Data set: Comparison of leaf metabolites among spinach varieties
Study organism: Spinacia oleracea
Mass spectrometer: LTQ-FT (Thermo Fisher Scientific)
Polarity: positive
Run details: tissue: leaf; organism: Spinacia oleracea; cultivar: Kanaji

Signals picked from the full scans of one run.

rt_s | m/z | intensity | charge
2562 | 236.184 | 3.5e4 | -
2564 | 976.549 | 7.7e3 | -
2564 | 758.541 | 5.4e3 | -
2565 | 477.295 | 4.4e3 | -
2567 | 259.515 | 7.0e3 | -
2567 | 259.506 | 6.1e3 | -
2569 | 955.643 | 1.4e4 | -
2569 | 778.431 | 9.7e3 | -
2570 | 716.513 | 1.8e4 | -
2570 | 759.546 | 5.4e3 | -
2572 | 235.179 | 1.7e4 | -
2572 | 610.212 | 6.3e3 | -
2574 | 781.514 | 8.9e3 | -
2574 | 613.444 | 5.7e3 | -
2574 | 389.247 | 4.3e3 | -
2575 | 142.097 | 2.5e4 | -
2575 | 480.309 | 1.9e4 | -
2575 | 389.251 | 1.0e4 | -
2575 | 198.185 | 5.1e3 | -
2577 | 266.233 | 2.9e4 | -
2577 | 726.360 | 1.9e4 | -
2577 | 775.553 | 1.8e4 | -
2578 | 955.600 | 2.5e4 | -
2578 | 852.808 | 1.2e4 | -
2578 | 960.576 | 9.4e3 | -
2578 | 304.642 | 8.9e3 | -
2578 | 143.118 | 8.2e3 | -
2578 | 778.396 | 7.0e3 | -
2580 | 376.031 | 2.0e4 | -
2580 | 955.526 | 8.9e3 | -
2582 | 655.513 | 1.9e4 | -
2582 | 937.635 | 7.8e3 | -
2582 | 778.410 | 7.5e3 | -
2582 | 378.046 | 5.9e3 | -
2583 | 477.310 | 1.7e4 | -
2583 | 937.613 | 1.6e4 | -
2583 | 782.570 | 1.5e4 | -
2583 | 776.526 | 1.5e4 | -
2585 | 408.746 | 9.2e3 | -
2586 | 142.097 | 2.3e4 | -
2586 | 780.562 | 2.2e4 | -
2586 | 306.742 | 1.8e4 | -
2586 | 259.517 | 1.2e4 | -
2586 | 779.450 | 8.8e3 | -
2586 | 758.542 | 8.1e3 | -
2586 | 954.688 | 7.4e3 | -
2586 | 779.601 | 6.1e3 | -
2586 | 389.750 | 6.0e3 | -
2586 | 390.264 | 5.2e3 | -
2588 | 1495.707 | 1.3e4 | -
2588 | 616.493 | 1.2e4 | -
2590 | 775.522 | 3.2e4 | -
2590 | 488.773 | 2.8e4 | 2
2590 | 957.567 | 1.9e4 | -
2590 | 843.455 | 1.4e4 | -
2590 | 259.506 | 1.0e4 | -
2590 | 958.069 | 9.6e3 | -
2590 | 776.556 | 8.9e3 | -
2590 | 306.747 | 5.6e3 | -
2591 | 975.546 | 2.4e4 | -
2591 | 1386.813 | 2.3e4 | -
2591 | 378.029 | 1.8e4 | -
2591 | 744.555 | 1.8e4 | -
2591 | 614.471 | 1.5e4 | -
2591 | 783.576 | 6.9e3 | -
2593 | 779.573 | 3.3e4 | 1
2593 | 376.031 | 2.1e4 | -
2593 | 778.586 | 2.1e4 | 1
2593 | 335.258 | 1.5e4 | -
2593 | 1279.710 | 1.5e4 | -
2593 | 778.448 | 1.4e4 | -
2593 | 609.300 | 1.3e4 | -
2593 | 938.618 | 8.3e3 | -
2593 | 610.268 | 7.6e3 | -
2595 | 389.251 | 9.7e3 | -
2596 | 775.502 | 1.9e4 | -
2596 | 619.436 | 1.4e4 | -
2598 | 940.600 | 1.1e4 | -
2598 | 259.511 | 9.0e3 | -
2599 | 389.260 | 4.8e4 | 2
2599 | 778.462 | 2.0e4 | -
2599 | 142.097 | 2.0e4 | -
2599 | 1387.817 | 1.7e4 | -
2599 | 306.745 | 1.4e4 | -
2599 | 1007.644 | 1.1e4 | -
2599 | 610.212 | 9.2e3 | -
2599 | 613.515 | 8.3e3 | -
2599 | 778.411 | 7.1e3 | -
2599 | 389.245 | 6.9e3 | -
2601 | 389.264 | 3.8e4 | 2
2601 | 780.511 | 3.1e4 | -
2601 | 389.773 | 3.0e4 | -
2601 | 389.779 | 1.3e4 | -
2601 | 852.807 | 1.3e4 | -
2601 | 776.505 | 1.1e4 | -
2601 | 775.567 | 9.9e3 | -
2601 | 477.293 | 7.4e3 | -
2604 | 379.038 | 4.7e4 | -
2604 | 609.264 | 2.2e4 | -
2604 | 381.035 | 1.8e4 | -
